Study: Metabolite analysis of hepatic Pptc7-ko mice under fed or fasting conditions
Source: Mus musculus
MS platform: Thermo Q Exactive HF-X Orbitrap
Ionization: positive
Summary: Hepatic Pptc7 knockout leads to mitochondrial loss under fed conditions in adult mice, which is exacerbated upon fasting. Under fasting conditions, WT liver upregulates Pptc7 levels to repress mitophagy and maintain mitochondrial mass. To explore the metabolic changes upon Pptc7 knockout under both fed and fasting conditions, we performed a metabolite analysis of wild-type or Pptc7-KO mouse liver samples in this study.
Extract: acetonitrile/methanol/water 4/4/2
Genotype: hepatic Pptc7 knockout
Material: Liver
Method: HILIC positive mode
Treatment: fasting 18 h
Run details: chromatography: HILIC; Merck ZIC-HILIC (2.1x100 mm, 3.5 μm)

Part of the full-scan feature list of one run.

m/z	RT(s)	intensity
145.097	621	3.5e5
665.460	621	3.1e5
164.029	621	2.9e5
253.082	621	2.8e5
105.074	622	2.4e6
245.074	622	4.2e5
138.058	622	1.1e6
685.435	623	3.5e5
170.092	624	1.7e6
367.143	624	1.3e6
131.082	624	7.1e5
752.500	624	4.9e5
134.019	624	4.5e5
120.048	624	3.4e5
246.079	624	2.8e5
190.118	624	1.5e6
276.126	624	1.1e6
162.112	624	1.1e6
217.118	624	3.5e5
126.103	625	6.6e5
114.066	626	1.6e6
100.087	626	9.9e5
194.118	626	3.5e5
120.081	626	2.6e5
270.064	626	1.2e6
290.087	626	6.4e5
348.090	626	3.9e5
310.056	626	3.6e5
288.074	627	1.6e6
322.107	627	1.3e6
326.108	627	1.0e6
546.281	627	4.1e5
457.112	627	3.7e5
193.082	627	2.7e5
72.056	627	2.3e5
292.175	628	1.4e6
170.032	628	1.1e6
824.148	628	6.9e5
176.041	628	4.0e5
308.099	628	3.2e5
131.306	628	3.0e5
344.088	628	2.6e5
115.051	628	2.2e5
131.706	628	9.4e5
285.128	628	5.5e5
163.090	628	3.0e5
87.079	628	2.9e5
230.045	628	2.5e5
264.143	628	2.4e5
132.449	629	9.7e5
131.707	629	8.8e5
267.137	629	5.3e5
190.130	629	3.8e5
297.111	629	4.2e5
270.095	629	2.3e5
332.206	631	1.7e6
794.523	631	1.2e6
204.087	631	9.8e5
104.993	631	9.0e5
144.066	631	7.2e5
210.054	631	5.5e5
176.128	632	9.1e5
143.082	632	6.4e5
278.142	632	5.5e5
227.125	632	3.8e5
265.085	632	3.6e5
376.233	632	2.5e5
226.068	632	3.1e6
470.047	632	2.5e5
406.071	633	8.9e5
217.118	633	8.0e5
708.512	633	4.5e5
116.107	633	4.4e5
190.071	633	2.9e6
88.076	633	2.8e6
130.050	633	1.4e6
234.035	633	1.1e6
174.112	633	6.5e5
685.435	633	6.3e5
401.116	633	5.9e5
423.098	633	5.3e5
172.060	633	4.1e5
261.144	633	3.9e5
148.060	633	3.4e5
297.105	633	3.1e5
290.030	633	3.0e5
231.145	633	2.3e5
191.102	634	1.0e6
228.027	634	9.6e5
441.141	634	8.1e5
328.175	634	5.2e5
463.123	634	3.8e5
289.119	634	3.2e5
262.111	634	3.0e5
283.083	635	1.4e6
479.150	635	1.2e6
199.101	635	9.5e5
112.023	635	7.5e5
198.069	635	6.1e5
215.096	635	5.5e5
497.140	635	5.1e5
220.106	635	4.7e5
259.086	635	4.6e5
253.075	635	2.6e5
234.077	635	2.5e5
374.217	635	2.4e5
229.244	635	2.4e5
103.051	635	2.3e5
233.113	635	2.3e6
184.090	635	1.9e6
231.093	635	1.4e6
246.091	635	1.2e6
361.165	635	1.1e6
228.098	635	1.1e6
832.115	635	1.1e6
229.129	635	7.8e5
411.163	635	7.4e5
243.091	635	6.9e5
227.114	635	4.7e5
228.080	635	4.6e5
688.273	635	4.2e5
384.114	635	4.2e5
277.096	635	3.9e5
206.085	635	3.9e5
517.190	635	3.8e5
159.076	635	3.7e5
168.113	635	3.4e5
201.117	635	3.3e5
473.163	635	3.2e5
320.091	635	2.9e5
271.140	635	2.8e5
200.085	635	2.5e5
157.097	635	2.4e5
379.121	636	1.1e6
381.137	636	9.2e5
541.205	636	9.0e5
138.058	636	6.4e5
539.257	636	3.8e5
686.258	636	2.4e5
102.067	636	2.4e5
490.190	636	2.4e5
229.088	636	2.5e6
127.033	636	1.7e6
303.112	636	1.1e6
245.084	636	1.0e6
349.100	636	1.0e6
154.134	636	9.4e5
301.096	636	8.7e5
305.127	636	8.4e5
232.118	636	5.4e5
347.149	636	4.8e5
519.223	636	3.9e5
114.092	636	3.3e5
334.098	636	2.5e5
185.098	636	2.4e5
322.186	636	2.4e5
113.108	636	2.3e5
273.138	636	2.2e5
328.090	637	8.4e5
291.098	637	6.4e5
789.167	637	5.1e5
192.123	637	3.3e5
420.107	637	2.9e5
212.103	637	2.7e5
498.205	637	2.5e5
263.097	637	2.4e5
274.110	638	2.0e6
582.061	638	1.9e6
151.054	638	1.2e6
111.027	638	8.7e5
849.206	638	8.1e5
229.868	638	3.7e5
404.228	638	3.6e5
345.188	638	3.4e5
321.105	638	3.0e5
871.187	638	3.0e5
94.013	638	2.5e5
119.058	638	2.4e5
694.380	638	2.3e5
111.031	638	2.5e6
116.071	638	2.4e6
212.095	638	1.4e6
188.004	638	1.1e6
348.070	638	7.2e5
772.473	638	5.7e5
579.262	638	4.6e5
290.454	638	4.5e5
111.024	638	4.4e5
289.811	638	4.0e5
230.321	638	4.0e5
558.244	638	3.9e5
180.088	638	3.8e5
273.108	638	2.2e5
161.092	639	2.1e6
136.062	639	1.7e6
215.103	639	1.2e6
368.112	639	7.6e5
174.087	639	3.7e5
100.076	639	2.7e5
227.103	639	1.9e6
132.066	639	1.7e6
717.108	639	1.2e6
897.216	639	8.1e5
247.094	639	7.0e5
157.061	639	6.9e5
309.129	639	6.5e5
349.117	639	5.8e5
266.123	639	3.4e5
182.085	639	3.2e5
315.130	639	3.0e5
267.095	639	2.8e5
433.175	639	2.8e5
245.113	639	2.7e5
919.197	639	2.4e5
164.092	639	2.2e5
630.071	640	2.0e6
405.009	640	1.5e6
168.065	640	8.0e5
422.036	640	6.4e5
344.091	640	6.4e5
358.186	640	6.3e5
318.166	640	4.8e5
393.169	640	4.8e5
115.050	640	3.5e5
233.124	640	3.0e5
277.139	640	2.9e5
559.094	640	2.6e5
572.067	640	2.6e5
652.052	640	2.6e5
98.060	640	2.6e5
460.269	640	2.3e5
362.217	640	1.4e6
144.066	640	1.4e6
126.055	640	5.5e5
96.045	640	5.3e5
625.115	640	2.8e5
867.163	640	2.8e5
194.102	640	2.6e5
915.172	641	3.0e6
386.068	641	4.7e5
190.126	641	3.0e5
535.164	641	2.8e5
102.055	642	1.1e6
937.154	642	6.0e5
76.022	642	3.6e5
80.050	642	3.4e5
712.092	642	3.1e5
288.192	642	2.5e5
754.158	642	8.5e5
177.033	642	6.1e5
225.054	642	4.3e5
653.122	642	3.9e5
247.166	642	2.8e5
166.053	642	2.4e5
203.139	643	1.4e6
306.075	643	7.4e5
340.081	643	2.7e5
142.032	643	2.5e5
346.047	643	1.5e6
233.059	643	1.5e6
637.157	643	1.2e6
308.441	643	9.7e5
307.737	643	8.8e5
162.022	643	7.3e5
147.514	643	6.5e5
100.022	643	5.8e5
659.139	643	4.3e5
306.772	643	3.6e5
309.418	643	3.5e5
303.137	643	3.0e5
130.414	643	2.9e5
202.071	643	2.8e5
245.059	643	2.7e5
129.688	643	2.6e5
291.065	643	2.4e5
561.281	643	2.4e5
102.055	644	1.3e6
131.047	644	7.7e5
146.640	644	6.0e5
809.522	644	1.0e6
590.214	644	4.4e5
613.159	644	3.0e5
226.050	644	2.2e5
790.104	645	1.2e6
330.264	645	4.6e5
352.055	645	3.7e5
242.063	645	3.0e5
169.058	646	1.8e6
275.160	646	1.2e6
189.087	646	9.1e5
90.092	646	4.6e5
205.082	646	3.3e5
219.134	646	2.7e5
190.119	647	2.4e6
173.092	647	5.1e5
791.512	647	3.3e5
197.103	647	2.8e5
255.064	647	2.3e5
100.087	647	1.9e6
126.022	647	1.7e6
133.074	647	8.4e5
292.175	647	7.3e5
260.095	647	5.6e5
241.049	647	4.1e5
212.101	647	4.0e5
316.806	647	3.4e5
191.040	647	3.1e5
146.980	647	2.8e5
152.071	647	2.5e5
69.045	647	2.4e5
721.507	648	9.2e5
104.993	648	7.1e5
144.982	648	6.9e5
318.556	648	4.1e5
288.290	648	3.6e5
620.100	648	3.5e5
554.078	648	2.5e5
460.269	648	2.5e5
381.159	649	2.0e6
243.109	649	4.8e5
240.095	649	3.9e5
370.098	649	2.7e5
708.511	649	2.6e5
177.039	649	2.3e5
302.305	649	2.3e5
218.114	649	1.4e6
147.089	649	8.1e5
150.095	649	6.4e5
474.146	649	2.4e5
233.113	650	2.0e6
130.061	650	2.0e6
396.168	650	1.8e6
86.061	650	5.5e5
128.082	650	3.3e5
348.201	650	2.7e6
163.071	650	2.4e6
380.155	650	1.6e6
394.152	650	7.3e5
611.026	650	6.4e5
85.029	650	5.1e5
261.101	650	4.8e5
309.129	650	3.6e5
203.114	650	3.3e5
192.024	650	2.6e5
347.156	651	2.5e6
116.071	651	1.4e6
292.121	651	8.5e5
426.991	651	5.3e5
261.127	651	4.9e5
567.062	651	4.3e5
147.966	651	3.3e5
345.174	651	3.0e5
766.516	651	2.9e5
305.134	651	2.9e5
576.198	651	2.7e5
576.073	651	2.5e5
307.032	651	2.3e5
227.034	651	2.3e5
358.186	651	2.8e6
332.156	651	6.1e5
87.056	651	5.5e5
147.946	651	4.8e5
699.116	651	3.9e5
124.087	652	1.9e6
144.102	652	1.3e6
809.011	652	1.2e6
97.029	652	1.1e6
642.094	652	7.1e5
116.034	652	3.9e5
172.060	652	2.6e5
247.129	653	8.4e5
148.503	653	4.8e5
147.620	653	4.8e5
125.071	653	4.3e5
150.076	653	3.4e5
270.064	653	3.2e5
672.104	653	3.1e5
131.047	653	2.6e5
341.145	653	2.3e5
175.083	653	2.1e6
552.063	653	1.6e6
149.058	653	1.4e6
810.506	653	1.0e6
331.186	653	7.4e5
131.034	653	7.2e5
304.161	653	3.9e5
80.050	653	3.2e5
116.071	654	1.4e6
249.108	654	5.9e5
260.160	654	6.0e5
172.072	654	4.3e5
328.139	654	3.8e5
226.037	654	3.3e5
99.056	654	3.0e5
337.079	654	2.6e5
291.155	655	8.5e5
256.093	655	6.0e5
154.134	655	5.7e5
315.130	655	4.1e5
300.119	655	3.1e5
